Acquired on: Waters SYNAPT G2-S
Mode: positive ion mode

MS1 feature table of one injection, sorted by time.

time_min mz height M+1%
2.52 118.915 9.9e1 -
2.53 156.034 3.1e2 -
2.53 92.962 9.4e1 -
2.53 173.860 9.0e1 -
2.53 318.774 7.6e1 -
2.54 139.982 3.7e2 -
2.54 145.922 2.3e2 -
2.54 208.935 2.3e2 -
2.54 114.964 2.3e2 -
2.54 115.958 2.2e2 -
2.54 181.975 2.1e2 -
2.54 103.951 1.1e2 -
2.54 210.921 8.3e1 -
2.56 275.872 1.2e2 -
2.57 138.965 2.3e2 -
2.57 213.876 2.2e2 -
2.57 125.979 2.1e2 -
2.57 155.966 1.7e2 -
2.57 197.116 1.1e2 -
2.57 89.067 8.2e1 -
2.58 142.951 1.8e2 -
2.58 150.908 1.8e2 -
2.58 217.093 1.7e2 -
2.58 113.933 1.4e2 -
2.58 207.974 1.3e2 -
2.58 192.929 1.3e2 -
2.58 229.127 1.2e2 -
2.58 173.921 9.3e1 -
2.58 428.007 7.6e1 -
2.59 193.922 3.6e2 -
2.59 214.905 3.0e2 -
2.59 101.960 1.4e2 -
2.59 202.883 1.2e2 -
2.59 185.913 9.9e1 -
2.59 96.968 8.5e1 -
2.60 78.981 1.7e2 -
2.60 279.846 1.6e2 -
2.62 171.140 2.8e2 -
2.62 236.928 2.2e2 -
2.62 168.945 1.8e2 -
2.62 130.002 1.6e2 -
2.62 117.953 1.2e2 -
2.63 134.937 3.2e2 -
2.63 392.792 1.7e2 -
2.63 70.938 1.3e2 -
2.63 270.876 8.5e1 -
2.65 177.118 2.8e2 -
2.65 157.994 1.8e2 -
2.65 140.086 1.5e2 -
2.65 234.850 1.4e2 -
2.65 296.887 8.7e1 -
2.66 117.929 3.7e2 -
2.66 142.954 3.0e2 -
2.66 98.966 2.8e2 -
2.67 131.923 2.9e2 -
2.67 219.044 1.1e2 -
2.67 141.927 1.0e2 -
2.69 201.874 1.5e2 -
2.69 162.928 1.3e2 -
2.69 92.961 8.9e1 -
2.69 269.861 7.0e1 -
2.69 161.088 1.6e2 -
2.69 178.899 8.4e1 -
2.73 137.957 3.6e2 -
2.73 99.964 3.0e2 -
2.73 159.962 1.1e2 -
2.73 229.848 1.0e2 -
2.74 213.878 1.9e2 -
2.74 184.878 1.2e2 -
2.74 114.966 8.0e1 -
2.75 145.027 1.4e2 -
2.75 296.823 8.3e1 -
2.75 89.066 6.3e1 -
2.76 110.970 1.1e2 -
2.76 191.903 6.3e1 -
2.78 182.951 3.4e2 -
2.78 179.981 1.8e2 -
2.78 428.013 1.4e2 -
2.78 173.860 1.3e2 -
2.78 175.908 9.1e1 -
2.78 117.953 5.7e1 -
2.79 185.913 1.6e2 -
2.79 191.134 9.3e1 -
2.81 230.877 3.9e2 -
2.81 100.951 3.1e2 -
2.81 236.924 1.8e2 -
2.81 121.965 1.4e2 -
2.81 265.887 9.3e1 -
2.82 218.916 2.8e2 -
2.82 139.955 1.9e2 -
2.82 193.907 1.5e2 -
2.83 154.959 1.6e2 -
2.83 189.925 1.4e2 -
2.83 151.914 1.4e2 -
2.83 295.821 1.3e2 -
2.85 98.964 2.4e2 -
2.85 140.952 2.2e2 -
2.85 194.943 1.5e2 -
2.85 138.966 1.5e2 -
2.85 219.923 1.5e2 -
